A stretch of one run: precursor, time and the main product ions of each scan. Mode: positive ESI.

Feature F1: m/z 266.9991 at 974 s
123.0949:18 125.0836:7 137.1122:12 153.1490:8 155.1440:15 161.1019:6 165.1674:16 169.1148:34 181.0907:9 183.1410:9 191.1384:11 193.2128:6 207.1929:13 209.1462:15 211.0804:20 221.1825:16 223.1414:11 225.2395:6 231.2206:35 239.1220:16 249.2515:100 250.2003:7

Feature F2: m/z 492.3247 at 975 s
317.2630:4 350.1638:5 387.1226:7 407.1256:8 407.8705:8 432.1549:18 434.4755:12 435.3824:6 474.4413:27 475.3643:100 484.2713:49 484.9252:7

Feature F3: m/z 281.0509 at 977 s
123.0884:5 169.1260:5 207.1580:7 223.2421:8 235.2528:9 245.2089:23 263.2375:100 264.1700:10

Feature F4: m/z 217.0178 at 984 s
110.9356:18 128.9644:25 129.9456:21 133.1545:4 143.1114:6 147.0542:13 148.9779:4 154.9404:100 157.0280:90 158.0803:13 159.1561:5 160.9893:22 172.9824:93 175.1277:23 189.1544:13 199.0848:93

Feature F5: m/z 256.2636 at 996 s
81.0516:8 124.1484:8 126.0389:8 137.0718:9 151.0658:7 157.0249:10 188.1284:25 196.1744:21 197.2216:12 199.0776:19 201.2571:10 211.1042:16 211.9405:10 212.9573:9 220.2262:21 221.1713:23 222.2156:9 226.1779:19 228.2220:15 238.1595:100 239.1422:82 240.2452:10

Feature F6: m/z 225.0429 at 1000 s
105.0332:11 108.9039:6 166.9573:100 184.9673:5 207.0800:10

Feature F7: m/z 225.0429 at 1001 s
97.0263:8 109.1124:5 123.1340:16 125.0809:5 137.1597:24 152.9734:6 155.1728:7 164.0195:6 165.1205:23 167.0900:16 168.0426:6 169.0224:5 182.1880:5 183.0973:4 189.0781:21 195.1296:6 197.1125:5 207.1445:100 209.1528:10

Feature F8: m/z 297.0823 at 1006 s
181.1483:5 219.1241:20 251.3058:7 261.2887:11 279.2544:47 280.9916:100

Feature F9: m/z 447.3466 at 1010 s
141.0304:60 279.1648:5 289.1417:100 307.1358:37 326.2961:5 343.1321:6 346.1764:7 363.2143:9 375.1603:6 387.1718:13 389.3152:12 391.3557:6 400.1912:5 402.3784:7 403.3724:8 404.8532:6 411.4186:9 415.1945:5 419.5000:9 429.4432:57 430.3521:22 431.2208:55

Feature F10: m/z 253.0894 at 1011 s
71.0930:5 83.0230:5 97.0567:13 108.9441:7 111.1424:10 123.0767:12 137.1375:8 139.1217:5 143.0773:5 151.1444:5 165.2004:8 168.8569:10 176.9514:6 179.1681:11 189.2439:5 193.0702:21 195.1729:15 196.1883:6 207.1742:24 211.0377:29 235.1923:100 236.2362:10

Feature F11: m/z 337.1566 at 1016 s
96.0738:4 123.1170:6 208.0640:5 239.1341:4 259.1052:5 259.2250:4 279.0896:4 319.2711:5 337.1550:100

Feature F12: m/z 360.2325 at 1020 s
136.9438:8 177.0291:13 221.0424:15 247.1539:15 255.2534:8 262.2725:7 263.1664:12 264.1559:18 274.9566:79 297.1060:11 300.2949:33 300.9250:22 303.2440:7 305.1246:22 315.1042:16 317.2377:6 318.2680:11 324.3574:9 325.3448:13 328.1937:9 342.2339:86 343.3286:100

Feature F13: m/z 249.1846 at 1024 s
123.0830:12 127.1318:7 135.1125:7 137.0311:4 149.0804:21 151.1125:20 161.1505:16 165.1647:28 173.1019:4 175.1464:15 176.1151:4 179.1403:24 189.2350:13 191.0329:10 193.2124:17 207.2437:7 221.2635:4 231.1596:100 232.1432:10

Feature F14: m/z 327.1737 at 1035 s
90.0752:8 94.0086:7 98.9839:100 105.0336:18 105.0717:7 115.9776:7 134.0382:6 134.0436:6 141.8979:8 156.8950:9 164.9208:41 174.9922:35 184.0769:8 205.0729:9 205.0991:10 206.9769:15 207.1165:35 268.8909:13 284.2922:14 285.2987:14

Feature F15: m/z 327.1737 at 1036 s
105.0320:6 125.1312:4 133.0142:4 149.0230:6 167.1011:6 175.0975:11 205.1976:12 207.0721:20 221.1939:5 223.1375:6 225.2129:4 249.1356:6 250.9906:100 253.2088:4 267.1609:20 273.2614:4 285.2920:6 291.2448:6 295.3085:4 309.2356:53 310.3373:10

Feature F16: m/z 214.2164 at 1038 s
60.0227:6 74.0266:6 99.1223:10 100.0204:22 123.0054:9 127.9606:6 137.1094:15 154.0578:10 155.0928:11 158.0024:100 169.1238:34 172.0636:34 187.1360:12 196.1640:40 196.9854:60

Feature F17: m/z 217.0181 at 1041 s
111.0915:8 114.0469:5 114.9970:13 119.0920:5 129.0582:21 129.9897:5 155.0580:96 157.0793:36 158.0606:8 172.9949:100 175.1740:5 189.2277:8 199.1003:93 199.8239:12

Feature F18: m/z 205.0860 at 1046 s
54.9725:15 94.9673:4 97.1129:10 107.0414:13 111.0351:4 121.1030:17 123.1550:10 128.9942:8 131.1498:10 135.0603:92 137.0504:7 147.0461:34 149.1236:100 152.0429:19 159.1241:28 161.0836:16 163.1711:72 163.9608:42 177.1202:22 187.0704:74 188.1345:31 201.1299:6

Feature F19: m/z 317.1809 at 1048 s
117.0431:48 118.0220:53 118.8415:8 139.1124:7 149.0151:19 151.1862:7 159.2016:11 191.1891:10 205.1077:19 233.0697:20 237.2671:7 245.1572:7 257.1646:25 258.1427:15 259.1770:9 271.2535:25 272.2773:8 275.0858:13 276.2042:12 281.1461:7 299.2460:100 300.1663:10

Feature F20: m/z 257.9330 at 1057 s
90.0461:5 119.0236:10 122.0298:6 129.0966:9 141.1210:10 173.1383:6 182.1109:10 184.2356:28 188.0787:8 198.1703:5 200.1070:9 212.0833:6 215.2290:12 216.2493:5 221.2580:6 222.1613:14 240.2447:69 241.1724:100 241.8857:6

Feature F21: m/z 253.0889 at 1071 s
85.0978:5 95.1148:7 97.1144:7 109.1324:8 123.1393:11 137.1336:6 141.1535:6 151.1874:9 165.1869:6 167.1433:6 177.1829:6 179.1944:5 193.1220:30 195.0428:9 207.2110:20 211.0981:39 217.2045:18 218.1913:5 235.2269:100

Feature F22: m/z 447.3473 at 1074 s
85.1015:22 99.0963:19 141.1447:74 148.9196:6 221.1686:17 275.3131:4 289.0866:100 307.1328:25 309.2975:23 325.2390:5 327.1768:15 333.9889:6 361.1527:4 362.1491:4 387.0585:11 402.3469:46 411.2289:9 428.7699:6 429.4294:57 430.4986:17 431.2514:41 439.2956:11

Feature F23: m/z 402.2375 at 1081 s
128.8515:14 169.0175:19 236.1554:14 283.2235:68 284.2721:28 296.2285:17 307.2293:17 317.1023:29 318.3335:60 341.0935:22 342.9702:48 344.1205:36 345.2159:24 347.1446:18 357.3203:39 357.9497:18 358.9093:17 359.9806:13 375.3636:14 382.8994:19 384.3142:95 385.2907:100

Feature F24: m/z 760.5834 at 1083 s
183.9687:100 281.1245:30 282.0559:9 283.0583:24 299.1558:7 429.0262:21 431.1905:16 432.2986:7 478.4380:6 503.3247:23 504.2185:29 505.1974:48 506.1367:9 575.6720:6 606.7889:11 611.4937:6 679.2454:6 701.4032:7 702.3415:6 725.8441:6 742.4117:10 743.6420:25

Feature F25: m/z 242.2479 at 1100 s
57.0743:4 128.0406:10 150.1259:18 161.1221:6 164.8831:7 166.1446:5 169.1176:18 171.1004:6 184.1540:35 185.1379:12 187.1454:22 201.1272:44 206.2114:19 207.1947:27 208.0908:9 211.1261:10 212.1864:6 213.1932:6 214.2252:18 224.1916:79 225.2522:100 228.2096:6

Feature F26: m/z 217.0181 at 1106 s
89.0903:5 111.0202:8 115.0100:5 129.0864:21 155.0398:95 157.0626:48 157.9884:9 161.1918:9 172.1961:10 173.0979:58 189.1843:9 199.1263:100

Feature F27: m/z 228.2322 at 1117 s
85.1219:14 97.1066:8 102.0780:18 107.0297:7 109.0795:17 116.0331:29 126.0927:16 128.0679:25 128.9821:6 152.0358:6 154.0883:6 167.1659:14 168.1004:35 169.1294:13 170.1332:23 186.1333:35 193.2072:30 210.0506:100 211.0144:94

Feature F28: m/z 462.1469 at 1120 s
197.2334:4 377.1722:12 384.4122:6 399.1679:5 404.3099:11 418.3766:6 434.2414:4 443.4964:10 444.4654:51 445.2085:100 453.9677:11

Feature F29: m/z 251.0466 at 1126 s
109.1472:10 113.0071:7 117.1009:5 121.1168:5 123.0491:27 127.1711:6 128.9417:10 135.0120:9 137.1381:9 139.0638:7 163.1138:11 174.9581:35 181.1999:9 191.1790:25 193.1546:15 198.0677:6 205.2299:17 207.1547:7 209.1300:10 215.2445:18 233.1482:100 233.7644:6

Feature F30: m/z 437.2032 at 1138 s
176.9624:13 232.0710:8 307.2004:7 319.1936:7 321.2846:6 322.9063:7 325.0267:14 334.2316:5 337.2908:5 352.4002:9 375.2281:6 377.2349:33 379.2141:7 391.3905:29 392.2889:38 393.2333:11 395.4239:7 409.3721:6 419.2953:100 420.2112:26 427.7007:9 428.4754:7

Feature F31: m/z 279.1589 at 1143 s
81.0154:5 148.9413:47 163.1459:5 165.1789:6 166.9430:11 185.0094:4 203.1079:5 204.9720:100 209.1927:6 221.0932:4 223.1954:7 243.1442:7 244.2308:6 261.2268:77 262.3031:11

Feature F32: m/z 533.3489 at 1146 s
128.8356:11 161.1888:9 317.8141:8 319.3391:7 391.3526:23 392.3141:100 405.2986:9 413.2157:30 415.2867:16 448.2008:8 457.2296:11 459.2925:12 471.0728:9 472.7355:26 473.3944:14 474.4883:10 475.3586:51 487.5398:22 498.3901:16 515.5244:93 516.5092:71 524.9882:30

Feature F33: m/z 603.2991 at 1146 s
104.1067:65 146.9828:5 307.8116:5 331.0334:5 391.9953:5 442.0813:5 459.2479:100 518.3219:94 521.2643:7 545.3419:6

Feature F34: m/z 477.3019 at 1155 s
163.0561:4 198.9139:8 365.2576:6 370.8187:5 391.0057:5 416.3000:31 417.4010:9 419.3117:79 420.2933:34 421.2736:100 432.9893:6 434.3400:21 441.3939:15 459.3677:36 460.3431:17

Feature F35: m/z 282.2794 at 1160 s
97.0550:5 109.0938:4 123.0355:4 135.0776:8 149.0835:7 177.2061:5 211.2207:13 212.1563:4 223.1513:4 246.2517:4 247.2699:43 252.2447:66 253.2658:4 264.2086:64 265.1915:100

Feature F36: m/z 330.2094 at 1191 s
99.1127:16 130.0553:18 141.0706:45 171.9914:15 175.1065:18 176.0215:13 189.7868:37 207.1017:18 208.2048:13 209.1599:12 245.1145:26 248.9661:16 251.0525:14 253.1115:58 254.1002:30 255.1826:30 270.2600:90 271.1999:13 274.3242:13 285.2039:24 289.3046:42 313.2547:100

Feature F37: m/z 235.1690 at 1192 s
123.1554:4 128.8789:13 136.9898:9 147.0733:11 151.1366:7 165.1525:12 175.2251:10 177.1057:11 179.1245:47 189.2237:8 192.0785:7 193.0271:48 194.0415:4 199.1188:8 207.1593:12 217.2494:100 218.2132:6

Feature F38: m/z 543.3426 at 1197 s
215.1508:10 216.0347:7 283.3399:14 284.3228:12 403.4676:7 459.0480:5 467.2997:5 485.3212:100 499.9498:6 508.3609:6 525.5216:23 526.3432:8 532.1084:5 535.0443:22

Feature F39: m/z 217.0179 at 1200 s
88.9955:5 111.1085:7 114.0279:8 128.9167:17 135.0251:5 147.0842:6 154.9919:72 155.8235:13 157.0364:57 158.0337:17 159.0938:9 161.1231:5 173.0737:100 173.8112:5 175.0287:11 189.1963:14 199.0430:100 200.1867:5

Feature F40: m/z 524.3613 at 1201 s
183.9955:19 184.9949:10 186.0366:6 463.2480:37 464.3320:11 506.4520:100 507.4537:16

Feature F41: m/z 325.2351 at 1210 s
109.1388:7 123.1500:27 125.0942:4 137.0972:5 139.1112:5 165.0795:5 179.1198:5 193.2027:7 206.2358:4 211.1456:6 265.1555:11 267.1573:11 279.2514:7 282.1978:5 283.2570:5 289.3132:15 291.2699:5 297.2194:4 298.2776:73 307.2697:78 308.3680:14 325.2328:100

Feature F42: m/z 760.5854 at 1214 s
184.0104:100 281.0308:21 282.0575:8 283.1246:12 301.1266:6 341.1391:6 355.1815:5 357.1045:7 390.1126:5 429.2376:5 430.1802:7 431.2104:16 432.2332:6 503.2649:10 504.4369:7 505.2416:13 506.1951:6 606.7572:16 659.1882:7 699.1812:8 743.1791:20 751.4495:6

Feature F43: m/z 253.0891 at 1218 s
59.0622:4 81.0982:5 95.0874:7 97.1322:5 111.0684:6 122.9699:9 137.1323:4 151.1344:16 155.0473:6 177.0673:8 179.1612:8 183.1165:16 192.9768:32 195.0657:22 197.0235:6 207.1557:15 209.0752:7 210.9593:41 217.1719:21 225.1659:7 235.0741:100 236.2589:6

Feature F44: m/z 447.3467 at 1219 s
85.1033:12 141.0894:36 289.1623:44 307.2809:21 387.2534:5 389.3904:4 391.2934:6 403.4172:6 429.3029:28 430.2909:25 431.1339:100 432.1667:9 438.8934:10

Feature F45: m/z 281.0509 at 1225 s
109.1260:5 125.0365:5 137.1308:5 139.1143:6 151.0749:6 165.2122:8 166.1382:7 168.9501:5 180.1581:4 211.2029:6 221.2644:6 223.2620:12 225.2368:5 245.2247:23 246.2079:23 247.1212:4 263.2022:100 264.3097:63

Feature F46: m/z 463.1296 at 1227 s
137.1120:8 157.0766:5 184.0848:7 221.1749:4 305.2014:4 309.2903:4 361.3852:7 377.9207:5 381.1759:12 389.4542:5 403.3204:12 405.4167:23 409.4768:5 417.4667:13 418.4670:5 419.3902:8 420.3114:8 427.2877:14 444.4400:14 445.3581:100 446.1702:47

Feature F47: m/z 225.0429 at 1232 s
105.0332:7 108.9039:5 166.9573:100 184.9697:6 197.0970:5 209.0282:4

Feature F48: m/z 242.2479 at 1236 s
112.9814:9 128.1691:12 130.0747:5 135.0023:7 155.1448:7 160.1639:6 165.1044:6 169.2018:14 170.0392:11 182.1601:6 184.1844:7 186.9713:7 189.1879:22 196.2273:6 197.2253:6 199.9995:31 201.1993:6 206.2343:8 207.1316:11 224.0618:88 225.1894:100 240.2351:5

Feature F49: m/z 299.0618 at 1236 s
101.8911:97 111.0445:95 128.9545:100 158.9901:92 231.2086:96 238.8330:100 293.0999:98

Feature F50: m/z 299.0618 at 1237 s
99.0238:5 121.0681:8 151.0371:6 167.0622:5 171.8082:5 185.1434:5 211.1414:5 217.2447:6 225.1254:12 230.2764:6 239.2190:27 240.2687:10 241.2214:12 243.3077:8 253.2286:34 258.2433:5 263.2729:19 264.3128:28 267.2952:44 271.3348:39 281.2985:100 283.2906:15

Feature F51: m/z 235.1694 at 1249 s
81.0379:10 95.1329:9 109.0945:9 115.0249:7 125.0994:4 128.9569:13 135.0478:7 137.1724:8 151.1501:26 158.1096:5 161.1320:9 165.1072:11 175.0581:8 177.2133:9 179.2096:40 193.0510:37 194.1156:16 212.1812:8 217.1128:100 218.1017:9 219.1298:5

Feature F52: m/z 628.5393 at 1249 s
460.4119:26 583.5166:100 628.5383:22

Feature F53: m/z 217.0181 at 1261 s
111.0438:6 115.0279:6 129.1094:16 130.0409:6 139.0387:4 155.0741:59 157.0774:36 173.0617:99 175.1413:11 189.2215:16 199.0962:100 200.1488:19

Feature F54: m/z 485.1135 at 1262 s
103.9532:51 105.1175:27 133.1615:14 139.1105:11 187.1272:9 349.4266:12 359.2876:18 387.0267:13 400.3812:17 401.1219:11 412.1180:12 422.7501:17 425.0487:32 427.1935:18 439.4465:12 441.0590:34 442.2496:20 460.0139:11 466.4942:23 467.5193:100 468.4882:20 476.2041:34

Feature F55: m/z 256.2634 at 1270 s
86.1016:9 116.0605:13 128.8573:9 137.1179:11 140.1870:9 171.1312:12 172.2063:13 183.0226:14 185.1916:9 187.0272:8 196.1598:23 197.0846:18 200.2048:8 201.1293:21 203.2203:15 212.1238:11 213.0804:9 214.0898:18 215.0558:15 220.2192:36 238.1689:100 239.2215:89

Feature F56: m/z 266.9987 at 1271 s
83.1159:6 99.0069:5 109.1167:10 113.0633:5 123.0623:19 135.1610:6 137.0938:7 141.1367:5 151.1985:5 165.1484:10 169.1251:17 183.1561:4 191.2034:4 193.1413:10 203.1902:4 207.1672:8 209.1597:6 211.2234:16 221.2352:12 225.1302:7 231.2692:14 249.1898:100

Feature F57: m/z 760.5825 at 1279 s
183.9146:77 281.0259:16 282.0319:5 283.0652:7 301.1180:5 329.2438:9 355.1314:5 430.2669:7 431.1991:6 503.1721:4 504.1637:8 505.1866:18 547.3401:7 606.6397:7 742.6392:7 743.6112:100

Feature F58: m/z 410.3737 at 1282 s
151.1047:6 155.0290:8 173.1835:6 191.1204:7 207.0114:6 279.1648:10 294.8249:12 305.0937:8 322.2834:7 325.1508:24 333.1526:10 347.9019:10 349.1827:25 350.3799:57 351.1963:23 352.2805:25 369.0645:91 374.3605:10 375.3733:32 383.0981:14 392.2417:100 393.3398:96

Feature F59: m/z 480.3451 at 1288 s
104.0779:33 181.0184:22 184.0153:17 240.1429:49 241.1359:7 339.2768:35 350.1172:8 392.3415:6 393.2853:13 395.3965:13 399.3240:7 417.2612:11 419.0368:9 421.2488:20 422.2551:10 432.3434:6 435.4372:35 444.4595:8 445.4066:7 448.4795:7 462.3686:100 463.4834:59

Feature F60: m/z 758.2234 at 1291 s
149.0447:16 184.0733:100 221.0839:11 225.0427:9 281.0510:27 299.0612:18 341.0172:20 355.0699:13 359.0286:13 415.0355:14 429.0950:4

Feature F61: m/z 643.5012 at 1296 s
377.2544:3 421.2136:2 445.3162:24 475.3145:3 482.2621:4 489.3798:9 501.3775:2 531.3763:39 557.4400:11 643.5022:100

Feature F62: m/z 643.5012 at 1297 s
445.4247:12 482.3421:5 531.3873:100 557.4965:17 583.3512:5

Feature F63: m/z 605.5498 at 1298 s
247.1658:2 254.2097:2 265.1991:17 266.2943:4 267.2651:7 321.3345:3 421.2228:4 460.2556:2 464.5046:2 482.2618:5 483.2676:2 519.9851:2 521.2010:2 529.6710:2 531.8044:5 545.2532:6 547.4482:2 549.7554:2 561.3524:2 587.5362:8 588.5499:7 605.5550:100

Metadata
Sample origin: Homo sapiens
Mass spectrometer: LTQ Orbitrap Velos
Preparation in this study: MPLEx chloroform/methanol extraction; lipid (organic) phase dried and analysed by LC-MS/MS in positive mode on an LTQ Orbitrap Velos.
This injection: time: 0 hours; material: Calu-3 2B4 cells; treatment: MERS-CoV delta35 mutant infection; method: lipidomics, positive mode
Title: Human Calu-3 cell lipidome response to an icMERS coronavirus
